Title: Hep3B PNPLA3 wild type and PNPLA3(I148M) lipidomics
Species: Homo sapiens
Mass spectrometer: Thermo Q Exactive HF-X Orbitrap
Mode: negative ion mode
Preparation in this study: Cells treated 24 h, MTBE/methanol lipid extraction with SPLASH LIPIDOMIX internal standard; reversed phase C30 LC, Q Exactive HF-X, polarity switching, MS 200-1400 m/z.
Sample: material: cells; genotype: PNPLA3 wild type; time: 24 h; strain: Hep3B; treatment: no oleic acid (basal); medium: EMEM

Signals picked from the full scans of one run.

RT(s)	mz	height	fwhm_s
1183	374.9065	1.1e5	12
1183	430.0689	9.5e4	38
1183	582.8803	8.1e4	14
1183	1415.9927	5.7e4	12
1183	298.9571	5.6e4	10
1183	464.9547	5.6e4	6
1183	369.9645	4.6e4	11
1183	420.9045	4.5e4	8
1183	373.0496	4.2e4	21
1183	243.1600	3.6e4	116
1183	600.9298	3.6e4	20
1183	358.0481	3.4e4	14
1183	322.8928	3.4e4	7
1184	385.9386	1.9e5	35
1184	249.0353	1.4e5	5
1184	514.8926	1.2e5	16
1184	248.9404	9.2e4	8
1184	470.9719	8.6e4	12
1184	248.9842	6.5e4	9
1184	522.9141	5.7e4	14
1184	367.9604	5.0e4	14
1184	726.5026	5.0e4	11
1184	368.8891	4.7e4	10
1184	581.1382	4.1e4	12
1184	506.9812	4.0e4	13
1184	674.9338	3.8e4	12
1184	443.0617	3.8e4	12
1184	498.9164	3.7e4	12
1184	372.9016	3.5e4	14
1184	285.9086	3.5e4	23
1184	556.8805	6.3e4	16
1184	296.8926	6.1e4	28
1184	604.8717	5.7e4	13
1184	280.8982	5.0e4	16
1184	458.8673	4.0e4	21
1184	352.9878	4.0e4	25
1185	578.8688	5.4e4	7
1185	1443.0122	5.2e4	8
1185	1416.9958	4.4e4	8
1185	646.8563	3.8e4	33
1186	488.8930	4.7e4	12
1186	918.7172	4.6e4	20
1186	469.9130	4.4e4	12
1186	212.9987	3.7e4	23
1187	248.9690	7.9e4	8
1187	606.9471	5.6e4	10
1187	248.9275	4.1e4	8
1188	329.2332	4.8e4	40
1188	410.9514	4.4e4	32
1188	640.9117	4.2e4	9
1188	529.4709	3.8e4	27
1189	364.8797	3.9e4	33
1190	1294.1251	9.4e4	5
1191	300.0962	4.4e4	30
1192	720.5895	4.4e4	20
1192	672.8595	3.5e4	35
1193	860.5900	8.5e4	10
1193	794.6321	8.1e4	22
1193	248.8843	7.7e4	9
1193	763.6046	6.5e4	10
1193	811.5813	3.6e4	7
1194	798.6056	1.1e5	12
1194	843.5919	6.7e4	11
1194	582.5305	4.3e4	12
1194	769.5709	4.3e4	10
1195	1562.9543	4.0e4	7
1195	1479.0099	3.5e4	20
1196	1425.9776	1.7e5	13
1196	742.6319	4.1e4	16
1196	651.6296	3.8e4	46
1197	500.4385	9.6e4	76
1197	265.1477	3.6e4	29
1198	639.5930	1.2e5	75
1198	248.9321	5.3e4	5
1198	376.9036	3.7e4	31
1199	1430.0093	2.1e5	12
1199	1377.9792	1.6e5	12
1199	1456.0218	1.4e5	12
1199	1493.9630	4.6e4	11
1199	723.6854	4.3e4	29
1199	436.8766	3.9e4	5
1199	277.1444	3.6e4	118
1200	442.8936	9.2e4	10
1200	1407.0055	8.0e4	13
1200	248.9761	7.9e4	9
1200	248.9406	4.8e4	8
1200	724.8730	4.8e4	34
1200	701.9964	4.7e4	12
1200	570.5172	3.5e4	42
1201	850.7871	6.0e4	5
1201	525.4704	4.3e4	71
1201	248.9840	3.9e4	4
1201	514.4542	3.7e4	43
1203	769.5710	4.0e4	8
1204	797.6021	2.2e5	9
1204	814.6008	2.0e5	12
1204	593.5878	1.8e5	109
1204	793.6291	1.5e5	11
1204	742.6325	4.2e4	8
1204	649.5099	3.6e4	27
1205	799.6086	4.9e4	7
1205	839.6186	4.8e4	22
1205	1095.8525	3.8e4	22
1205	811.5817	3.5e4	7
1206	859.5874	1.5e5	10
1206	572.9240	4.7e4	18
1206	777.6333	4.3e4	9
1206	716.6162	3.9e4	17
1206	657.4743	3.4e4	25
1207	757.6468	4.9e4	9
1207	844.5961	3.8e4	8
1207	625.5768	3.5e4	31
1207	677.5421	3.4e4	21
1208	274.9766	1.7e5	39
1208	588.8974	1.4e5	35
1208	273.9804	5.2e4	36
1208	692.8557	3.6e4	6
1209	656.8849	1.4e5	33
1209	297.0589	4.5e4	58
1210	504.9363	2.3e5	18
1210	306.9189	1.5e5	6
1210	402.9843	1.5e5	5
1210	536.8838	1.4e5	10
1210	468.8964	9.8e4	8
1210	538.9593	8.7e4	36
1210	436.9491	7.8e4	21
1210	504.8653	4.5e4	10
1210	773.6414	3.7e4	32
1210	615.5029	3.4e4	19
1211	394.8920	5.8e4	7
1211	265.9506	5.6e4	3
1211	387.1024	4.8e4	27
1211	226.9846	4.2e4	16
1211	248.7129	4.1e4	8
1211	280.9664	4.0e4	24
1211	249.2046	3.8e4	7
1211	300.9019	3.7e4	10
1211	1418.0095	3.5e4	11
1212	250.1083	1.2e5	5
1212	247.8199	1.1e5	5
1212	398.9118	3.8e4	8
1212	692.7006	3.7e4	18
1212	291.0334	3.5e4	12
1213	248.8849	1.6e5	3
1213	925.7506	5.0e4	5
1214	268.9542	5.2e4	12
1215	226.9656	2.8e5	11
1215	336.9415	8.6e4	13
1215	285.9086	5.4e4	12
1215	239.9026	3.7e4	9
1215	225.0072	8.8e4	9
1215	214.4445	5.6e4	10
1215	288.9363	4.6e4	18
1216	248.9360	9.0e4	16
1216	927.7659	6.4e4	4
1216	294.1792	5.5e4	91
1216	215.0046	5.1e4	12
1216	257.0518	4.1e4	5
1216	251.0922	3.8e4	10
1217	362.9412	1.6e5	12
1217	901.7500	1.5e5	10
1217	304.9140	7.8e4	12
1217	236.1051	7.0e4	30
1217	227.9665	4.7e4	8
1217	247.8121	4.0e4	5
1217	326.1874	4.0e4	12
1218	348.9539	1.1e5	20
1218	404.9289	1.0e5	13
1218	330.9934	5.2e4	13
1218	328.9034	4.1e4	17
1218	296.9504	4.0e4	6
1218	260.9159	3.8e4	13
1218	719.7281	3.7e4	41
1218	356.1439	3.6e4	17
1219	607.6035	1.4e5	115
1219	214.4401	1.1e5	8
1219	328.9802	4.3e4	35
1219	623.5986	3.6e4	6
1220	334.9971	1.9e5	7
1220	204.9699	1.7e5	26
1220	402.9845	1.6e5	26
1220	430.9282	5.8e4	21
1220	322.8930	4.7e4	5
1220	770.9612	4.3e4	20
1220	1434.0327	4.2e4	12
1220	440.8890	3.9e4	8
1221	306.9189	2.1e5	24
1221	286.0268	1.8e5	35
1221	265.9506	7.2e4	14
1221	569.5141	7.1e4	68
1221	300.9019	5.0e4	14
1221	462.8800	4.8e4	6
1221	525.4706	4.0e4	28
1221	302.8281	3.8e4	13
1221	553.5021	3.8e4	7
1222	359.0706	7.0e4	17
1222	396.9674	5.5e4	7
1222	392.9560	5.2e4	14
1222	248.9272	3.9e4	6
1222	542.4859	3.9e4	26
